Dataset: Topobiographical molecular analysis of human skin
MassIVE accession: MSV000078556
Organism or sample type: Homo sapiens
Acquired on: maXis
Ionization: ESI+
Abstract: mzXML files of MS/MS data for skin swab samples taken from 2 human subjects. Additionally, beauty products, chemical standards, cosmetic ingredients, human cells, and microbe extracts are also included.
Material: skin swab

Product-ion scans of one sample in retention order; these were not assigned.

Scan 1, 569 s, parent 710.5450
strong (>30%): 708.551 708.050 707.548
medium (5-30%): 707.973 707.474 706.974 706.473 699.537 685.524 551.328 173.152 115.111
weak (<5%): 708.421 663.452

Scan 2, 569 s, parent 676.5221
strong (>30%): 289.236 233.175 231.194 175.132 173.154 117.091 115.111
medium (5-30%): 674.625 495.261 349.262 301.220 291.213 269.722 232.202

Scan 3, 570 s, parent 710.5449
strong (>30%): 708.548 708.049 707.547
medium (5-30%): 707.975 707.479 706.974 173.154
weak (<5%): 707.611 706.471 692.662 607.391 551.332 289.239 231.194

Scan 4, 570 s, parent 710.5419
strong (>30%): 708.548 708.048 707.547
medium (5-30%): 707.977 707.476 706.973 699.533 551.330 173.153 115.111
weak (<5%): 706.475 685.004 495.275 365.135

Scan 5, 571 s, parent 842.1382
strong (>30%): 840.140 839.640 839.136 838.633
medium (5-30%): 840.631 840.264 839.284 838.943 837.967 737.504 175.133 173.152 117.089 115.111

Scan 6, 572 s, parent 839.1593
strong (>30%): 837.621 837.300 836.956 233.174 231.192 175.133 173.153 117.092 115.111
medium (5-30%): 836.624 699.474 698.483 115.073 108.083

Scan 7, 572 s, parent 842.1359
strong (>30%): 840.139 839.636 839.137 838.633
medium (5-30%): 839.925 839.277 838.932 830.618 231.194 175.130 173.152 117.090 115.111 108.085

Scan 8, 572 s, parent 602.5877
strong (>30%): 283.261 255.230 231.192 173.153
medium (5-30%): 585.538 331.221 311.294 301.215 272.195 243.175 214.154 175.131 117.091 115.111

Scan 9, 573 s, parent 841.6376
strong (>30%): 839.639 839.137 838.633
medium (5-30%): 839.933 839.282 838.944 838.279 233.174 231.197 173.153 117.091 115.111
weak (<5%): 830.614 174.158

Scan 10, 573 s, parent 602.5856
strong (>30%): 585.543 283.262 255.231 233.174
medium (5-30%): 311.292 284.269 269.720 269.245 256.234 243.175 231.194 175.135 173.153 115.112

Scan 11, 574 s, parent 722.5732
strong (>30%): 721.049 720.545 720.215 719.879 719.656 719.563 714.043 233.173 173.153 117.091
medium (5-30%): 720.899 715.206 714.874 706.497

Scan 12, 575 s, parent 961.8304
strong (>30%): 960.170 957.186 662.543 661.537 604.540 603.533 339.288 265.249 247.244
medium (5-30%): 941.839 911.795 886.808 323.252 97.100

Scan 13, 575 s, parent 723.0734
strong (>30%): 721.531 721.315 720.543 720.216 719.878 173.153 115.112
medium (5-30%): 721.553 721.052 714.544 714.026 231.193 175.129 117.090

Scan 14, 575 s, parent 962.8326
strong (>30%): 959.784 959.676 663.532 662.539 661.536 604.532 323.254
medium (5-30%): 605.538 339.288 266.261 265.248 247.244 175.132 95.086

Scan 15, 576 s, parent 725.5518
strong (>30%): 723.554 723.054 722.551
medium (5-30%): 721.869 714.542 714.040 231.195 173.153 115.110
weak (<5%): 723.194 429.286 233.173 174.157 117.090

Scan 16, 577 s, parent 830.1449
strong (>30%): 289.236 233.175 231.193 173.153 117.091 115.111
medium (5-30%): 826.623 385.799 368.768 347.279 327.765 309.231 269.716 101.095

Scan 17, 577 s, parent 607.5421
strong (>30%): 563.364 543.390 505.345 466.205 369.260 330.236 301.211 284.268 272.196 256.234 227.199 215.118 173.152 117.091

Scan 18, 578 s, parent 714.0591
strong (>30%): 710.514 531.399 385.795 357.277 356.782 327.757 298.741 269.718 233.172 232.199 231.196 175.132 173.152 115.111

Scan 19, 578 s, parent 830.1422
strong (>30%): 298.744 231.196 175.131 173.152 117.090 115.111 115.075
medium (5-30%): 597.959 385.799 289.235 278.739 269.721 233.172 174.155

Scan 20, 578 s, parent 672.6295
strong (>30%): 281.246 233.174 173.152 117.090
medium (5-30%): 405.321 308.243 298.743 283.264 282.247 270.219 269.719 231.192 175.129 115.111

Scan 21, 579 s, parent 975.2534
strong (>30%): 596.477 423.320 394.819 347.281 291.207 289.242 234.174 233.175 231.191 175.134 174.155 173.155 117.091 115.111

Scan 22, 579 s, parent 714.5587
strong (>30%): 327.757 269.718 231.195 173.154 115.110
medium (5-30%): 418.307 405.320 330.240 298.737 289.238 233.171 232.196 174.155 157.124

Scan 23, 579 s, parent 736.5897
strong (>30%): 734.542 734.525 734.511 734.019 733.518 733.018 173.152 115.112
medium (5-30%): 733.893 371.103 233.178 231.194 175.134 117.091

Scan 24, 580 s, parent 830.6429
strong (>30%): 414.820 388.272 356.780 327.761 289.235 233.175 231.195 175.129 173.153 117.091 115.110
medium (5-30%): 452.855 299.241 115.076

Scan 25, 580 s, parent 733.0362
strong (>30%): 729.521 729.014
medium (5-30%): 730.561 728.589 437.853 371.102 355.065 290.718 289.239 283.268 269.715 233.174 173.154 115.112

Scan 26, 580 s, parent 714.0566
strong (>30%): 327.762 298.740 289.237 269.719 231.195 173.153 117.089 115.112
medium (5-30%): 367.267 356.785 272.202 233.174 175.132 116.113

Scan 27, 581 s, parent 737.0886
strong (>30%): 735.493 734.018 733.517 733.013
medium (5-30%): 735.577 735.206 735.031 734.516 728.560 309.276 231.197 173.152 117.092 115.110

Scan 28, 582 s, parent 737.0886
strong (>30%): 735.494 734.019 733.518
medium (5-30%): 735.032 734.514 733.019 725.002 714.059 289.239 233.175 231.193 173.151 117.089
weak (<5%): 728.561

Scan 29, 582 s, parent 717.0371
strong (>30%): 715.042 714.540 714.039 231.195 173.153
medium (5-30%): 385.802 356.781 327.760 298.740 291.217 269.717 233.173 117.090 115.112

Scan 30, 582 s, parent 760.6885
strong (>30%): 356.776 281.247 241.198
medium (5-30%): 756.535 728.514 561.073 400.285 361.927 359.243 327.758 282.249 253.216 115.109 97.061
